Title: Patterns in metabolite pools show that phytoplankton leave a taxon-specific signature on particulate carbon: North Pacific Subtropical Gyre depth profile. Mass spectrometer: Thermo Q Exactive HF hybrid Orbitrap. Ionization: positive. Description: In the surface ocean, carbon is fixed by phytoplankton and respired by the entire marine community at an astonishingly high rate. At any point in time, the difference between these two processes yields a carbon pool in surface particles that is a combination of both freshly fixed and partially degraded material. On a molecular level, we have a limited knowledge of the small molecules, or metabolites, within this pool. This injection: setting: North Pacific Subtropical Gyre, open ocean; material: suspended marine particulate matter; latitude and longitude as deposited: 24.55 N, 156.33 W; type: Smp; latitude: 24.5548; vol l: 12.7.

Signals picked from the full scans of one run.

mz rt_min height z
410.700 0.72 3.4e5 -
184.900 0.72 7.6e5 -
426.763 0.72 7.5e5 -
420.728 0.72 7.1e5 -
217.894 0.72 6.8e5 -
418.731 0.72 6.8e5 -
488.716 0.72 6.6e5 -
142.901 0.72 6.5e5 -
556.644 0.72 6.4e5 -
444.720 0.72 6.2e5 -
227.923 0.72 6.1e5 -
215.897 0.72 5.9e5 -
186.897 0.72 5.9e5 -
246.852 0.72 5.9e5 -
386.761 0.72 5.9e5 -
225.926 0.72 5.8e5 -
492.650 0.72 5.8e5 -
330.754 0.72 5.6e5 -
270.798 0.72 5.5e5 -
502.679 0.72 5.0e5 -
484.722 0.72 4.8e5 -
271.919 0.72 4.8e5 -
496.688 0.72 4.7e5 -
548.612 0.72 4.6e5 -
285.882 0.72 4.4e5 -
283.885 0.72 4.3e5 -
200.962 0.72 4.2e5 -
432.755 0.72 4.0e5 -
560.638 0.72 3.9e5 -
376.751 0.72 3.9e5 -
126.896 0.72 3.7e5 -
124.898 0.72 3.6e5 -
306.808 0.72 3.5e5 -
398.741 0.72 3.5e5 -
364.767 0.72 3.4e5 -
338.785 0.72 3.4e5 -
214.836 0.72 3.4e5 -
416.794 0.72 3.2e5 -
340.783 0.72 3.1e5 -
212.839 0.72 3.1e5 -
231.875 0.72 3.0e5 -
290.848 0.72 2.9e5 -
185.978 0.72 2.7e5 -
313.051 0.72 2.6e5 -
214.943 0.72 2.4e5 -
291.069 0.72 2.1e5 -
440.786 0.73 7.6e5 -
382.827 0.73 7.6e5 -
172.095 0.73 7.5e5 -
510.711 0.73 7.3e5 -
210.888 0.73 7.1e5 -
328.821 0.73 7.0e5 -
576.701 0.73 6.7e5 -
326.824 0.73 6.5e5 -
222.868 0.73 6.3e5 -
498.745 0.73 6.3e5 -
568.670 0.73 6.3e5 -
556.704 0.73 6.3e5 -
281.948 0.73 6.3e5 -
506.717 0.73 6.2e5 -
566.673 0.73 6.1e5 -
622.694 0.73 5.7e5 -
200.877 0.73 5.6e5 -
98.919 0.73 5.4e5 -
298.880 0.73 5.4e5 -
494.751 0.73 5.3e5 -
578.698 0.73 5.1e5 -
318.792 0.73 5.0e5 -
624.692 0.73 5.0e5 -
386.779 0.73 4.7e5 -
566.733 0.73 4.5e5 -
612.665 0.73 4.3e5 -
273.916 0.73 4.2e5 -
224.865 0.73 4.2e5 -
169.965 0.73 3.8e5 -
278.876 0.73 3.8e5 -
444.738 0.73 3.8e5 -
328.803 0.73 3.8e5 -
241.904 0.73 3.7e5 -
282.824 0.73 3.6e5 -
202.874 0.73 3.6e5 -
358.836 0.73 3.5e5 -
512.708 0.73 3.5e5 -
384.782 0.73 3.5e5 -
426.823 0.73 3.4e5 -
280.827 0.73 3.1e5 -
143.014 0.73 3.1e5 -
224.972 0.73 2.9e5 -
185.942 0.73 2.5e5 -
528.771 0.73 7.5e5 -
504.780 0.73 7.0e5 -
514.809 0.73 6.7e5 -
516.745 0.73 6.7e5 -
270.862 0.73 6.6e5 -
165.064 0.73 6.5e5 -
182.079 0.73 6.4e5 -
258.132 0.73 6.3e5 -
404.822 0.73 6.2e5 -
508.774 0.73 6.1e5 -
520.740 0.73 5.9e5 -
586.730 0.73 5.6e5 -
462.781 0.73 5.3e5 -
562.739 0.73 5.0e5 -
338.849 0.73 4.7e5 -
396.808 0.73 4.6e5 -
366.868 0.73 4.6e5 -
394.811 0.73 4.6e5 -
450.815 0.73 4.6e5 -
572.767 0.73 4.5e5 -
277.111 0.73 4.4e5 -
632.723 0.73 4.4e5 -
283.945 0.73 4.0e5 -
300.877 0.73 4.0e5 -
310.906 0.73 3.9e5 -
316.795 0.73 3.6e5 -
424.826 0.73 3.5e5 -
215.137 0.73 3.4e5 -
630.726 0.73 3.4e5 -
198.027 0.73 3.3e5 -
454.767 0.73 3.2e5 -
494.811 0.73 3.2e5 -
338.797 0.73 3.1e5 -
180.574 0.73 3.0e5 -
212.903 0.73 2.8e5 -
239.162 0.73 2.6e5 -
522.754 0.73 2.3e5 -
340.794 0.73 2.3e5 -
243.901 0.73 2.2e5 -
271.965 0.73 1.9e5 -
516.806 0.74 7.5e5 -
308.909 0.74 7.3e5 -
458.847 0.74 7.1e5 -
536.803 0.74 6.8e5 -
280.891 0.74 6.6e5 -
286.907 0.74 6.6e5 -
466.879 0.74 6.5e5 -
346.881 0.74 6.3e5 -
480.841 0.74 6.2e5 -
400.888 0.74 6.1e5 -
526.774 0.74 6.1e5 -
354.895 0.74 6.0e5 -
318.938 0.74 5.8e5 -
538.800 0.74 5.8e5 -
376.896 0.74 5.5e5 -
404.839 0.74 5.3e5 -
596.759 0.74 5.2e5 -
164.128 0.74 5.2e5 -
584.793 0.74 5.0e5 -
594.762 0.74 4.6e5 -
177.135 0.74 4.5e5 -
392.874 0.74 4.2e5 -
524.837 0.74 4.2e5 -
368.865 0.74 4.1e5 -
193.053 0.74 4.0e5 -
277.090 0.74 3.9e5 -
582.796 0.74 3.9e5 -
642.752 0.74 3.7e5 -
434.855 0.74 3.7e5 -
198.110 0.74 3.7e5 -
392.857 0.74 3.6e5 -
406.837 0.74 3.6e5 -
334.915 0.74 3.4e5 -
576.762 0.74 3.3e5 -
436.852 0.74 2.9e5 -
99.532 0.74 2.3e5 -
252.067 0.74 7.6e5 -
129.053 0.74 7.0e5 -
193.063 0.74 6.0e5 -
193.131 0.74 5.7e5 -
169.030 0.74 5.6e5 -
291.977 0.74 5.4e5 -
252.046 0.74 4.2e5 -
124.038 0.74 4.1e5 -
157.084 0.74 4.1e5 -
236.998 0.74 3.4e5 -
307.954 0.74 3.4e5 -
257.977 0.74 3.2e5 -
171.006 0.74 3.1e5 -
215.016 0.74 2.8e5 -
492.814 0.74 2.6e5 -
280.993 0.75 7.0e5 -
170.069 0.75 5.5e5 -
271.163 0.75 5.4e5 -
297.926 0.75 5.1e5 -
123.049 0.75 3.7e5 -
191.074 0.75 3.7e5 -
239.967 0.75 3.4e5 -
207.171 0.75 3.3e5 -
243.998 0.75 2.4e5 -
278.027 0.75 2.2e5 -
126.137 0.75 7.1e5 -
211.080 0.75 5.5e5 -
252.144 0.75 4.5e5 -
323.091 0.75 4.0e5 -
175.119 0.75 3.7e5 -
290.867 0.75 3.3e5 -
174.113 0.75 3.0e5 -
121.032 0.75 2.9e5 -
287.897 0.75 2.4e5 -
232.908 0.75 2.2e5 -
